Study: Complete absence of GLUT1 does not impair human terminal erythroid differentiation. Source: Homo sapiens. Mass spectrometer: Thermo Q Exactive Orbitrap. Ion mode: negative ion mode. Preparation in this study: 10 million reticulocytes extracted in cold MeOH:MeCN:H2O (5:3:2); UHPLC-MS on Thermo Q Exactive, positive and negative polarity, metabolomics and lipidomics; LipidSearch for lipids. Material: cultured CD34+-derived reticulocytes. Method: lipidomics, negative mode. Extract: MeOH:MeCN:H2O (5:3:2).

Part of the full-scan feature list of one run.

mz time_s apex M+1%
167.833 63 3.7e4 -
401.097 63 2.8e4 -
378.134 63 2.5e4 -
237.071 63 2.4e4 -
157.862 63 2.4e4 -
497.172 63 2.3e4 -
143.020 63 2.2e4 -
198.088 63 1.9e4 -
168.077 63 1.7e4 -
153.867 63 2.0e5 -
295.050 63 1.5e5 -
163.839 63 1.0e5 -
182.856 63 8.4e4 -
606.074 63 6.4e4 -
540.054 63 3.6e4 -
134.895 63 2.8e4 -
335.089 63 2.7e4 -
250.156 63 2.5e4 -
161.071 63 2.4e4 -
335.223 63 2.2e4 -
272.089 63 2.2e4 -
303.055 63 2.2e4 -
134.864 63 2.1e4 -
347.039 63 2.0e4 -
211.075 63 1.0e5 -
354.061 63 6.3e4 -
190.859 63 2.7e4 -
209.059 63 2.5e4 -
321.066 63 2.2e4 -
231.134 63 2.1e4 -
192.077 63 2.0e4 -
252.074 63 1.9e4 -
219.113 63 1.5e4 -
144.865 63 1.5e4 -
209.118 64 3.5e4 -
189.077 64 1.4e4 -
232.109 64 1.4e4 -
245.105 64 1.2e4 -
163.060 64 1.4e4 -
226.181 65 7.6e4 -
286.203 65 6.1e4 -
164.020 65 3.7e4 -
172.829 65 2.0e4 -
318.228 65 1.6e4 -
307.191 66 2.3e4 -
167.143 66 1.7e4 -
213.908 66 1.6e4 -
284.162 66 1.6e4 -
164.071 66 1.4e4 -
154.061 66 1.3e4 -
221.082 66 1.3e4 -
177.066 66 1.3e4 -
143.081 66 1.2e4 -
179.101 66 1.2e4 -
263.129 66 2.6e4 -
226.119 66 1.5e4 -
216.114 66 1.2e4 -
263.151 66 1.5e4 -
526.223 67 8.8e4 22
132.922 67 1.1e4 -
147.066 67 1.3e4 -
173.071 67 1.3e4 -
219.125 67 1.1e4 -
174.001 67 1.1e4 -
207.138 68 5.1e4 -
307.155 68 5.0e4 -
417.228 68 4.4e4 -
352.249 68 4.1e4 -
893.155 68 1.1e4 -
301.121 68 2.9e4 -
162.939 68 2.8e4 -
976.485 68 2.5e4 60
296.978 68 1.5e4 -
235.145 68 1.4e4 -
182.118 68 1.1e4 -
181.086 68 1.0e4 -
201.077 68 8.6e3 -
362.970 68 7.2e4 -
335.223 68 1.4e4 -
201.034 68 1.1e4 -
217.013 68 8.6e3 -
168.113 69 1.4e4 -
237.973 69 1.4e4 -
255.160 69 1.2e4 -
264.135 69 1.1e4 -
134.071 69 9.1e3 -
235.134 69 4.5e4 -
227.108 70 2.3e4 -
467.301 70 1.6e4 -
266.989 70 1.6e4 -
174.001 70 1.1e4 -
252.135 70 1.1e4 -
297.171 70 3.0e4 -
327.135 70 2.0e4 -
240.871 70 1.6e4 -
235.170 70 1.4e4 -
139.075 70 9.8e3 -
569.172 71 7.3e4 38
669.401 71 6.3e4 42
160.934 71 4.2e4 -
711.143 71 2.4e4 -
270.146 71 1.7e4 -
215.128 71 1.5e4 -
243.124 71 1.5e4 -
242.005 71 1.4e4 -
238.870 71 1.2e4 -
235.964 71 1.1e4 -
1227.338 71 1.8e5 92
267.114 71 7.0e4 19
614.173 71 6.8e4 42
334.083 71 4.2e4 -
315.113 71 3.7e4 -
255.100 71 3.6e4 -
695.169 71 3.5e4 51
771.296 71 2.5e4 -
601.166 71 2.0e4 -
146.024 71 1.7e4 -
659.171 71 1.7e4 -
174.933 71 1.7e4 -
1176.179 71 1.6e4 -
631.176 71 1.5e4 -
167.107 71 1.4e4 -
201.149 71 1.2e4 -
171.946 71 1.1e4 -
214.152 71 1.1e4 -
216.853 71 9.8e3 -
251.129 71 9.8e3 -
142.924 71 8.9e3 -
299.135 71 4.9e4 -
333.085 71 4.0e4 -
240.129 71 2.0e4 -
893.156 71 1.2e4 -
198.124 71 1.2e4 -
273.135 71 1.1e4 -
212.910 71 9.7e3 -
192.102 72 1.3e4 -
142.086 72 1.2e4 -
211.097 73 1.2e4 -
490.229 73 1.2e4 -
1159.169 73 9.9e3 -
245.118 73 2.4e4 -
345.168 73 1.1e4 -
218.167 73 1.1e4 -
204.940 73 1.1e4 -
242.139 73 1.1e4 -
219.175 74 1.8e5 17
154.061 74 1.1e4 -
213.055 74 1.3e4 -
232.109 74 1.1e4 -
289.167 74 9.7e3 -
257.140 74 9.2e3 -
158.089 74 1.0e4 -
269.176 74 1.0e4 -
409.223 75 2.0e4 -
255.228 75 1.7e4 -
224.129 75 1.1e4 -
252.135 75 1.0e4 -
345.156 75 1.8e4 -
350.234 76 7.4e4 23
261.150 76 2.3e4 -
283.192 76 2.0e4 -
182.118 76 1.0e4 -
275.165 76 2.0e5 18
267.114 76 1.2e5 19
298.047 76 9.6e3 -
246.125 76 9.0e3 -
251.140 76 8.9e3 -
271.166 76 8.6e3 -
285.207 76 3.2e4 -
279.233 76 2.9e4 -
365.197 76 1.8e4 -
173.071 76 1.0e4 -
167.118 76 9.1e3 -
255.219 76 7.8e3 -
269.131 77 5.5e4 24
281.176 77 3.2e4 -
235.969 77 2.3e4 -
610.336 77 2.3e4 -
143.990 77 2.1e4 -
411.287 77 2.1e4 -
351.265 77 1.2e4 -
201.034 77 1.1e4 -
264.135 77 1.1e4 -
132.044 77 1.0e4 -
197.081 77 9.3e3 -
335.975 77 9.0e3 -
245.140 77 8.5e3 -
160.097 77 8.2e3 -
222.077 77 2.6e4 -
279.160 77 2.5e4 -
310.175 77 1.4e4 -
234.158 77 1.1e4 -
1178.178 77 1.0e4 -
154.106 77 9.1e3 -
235.170 77 1.7e4 -
257.240 77 1.7e4 -
245.150 77 1.1e4 -
242.184 77 9.6e3 -
785.173 78 6.6e4 47
373.142 78 6.3e4 22
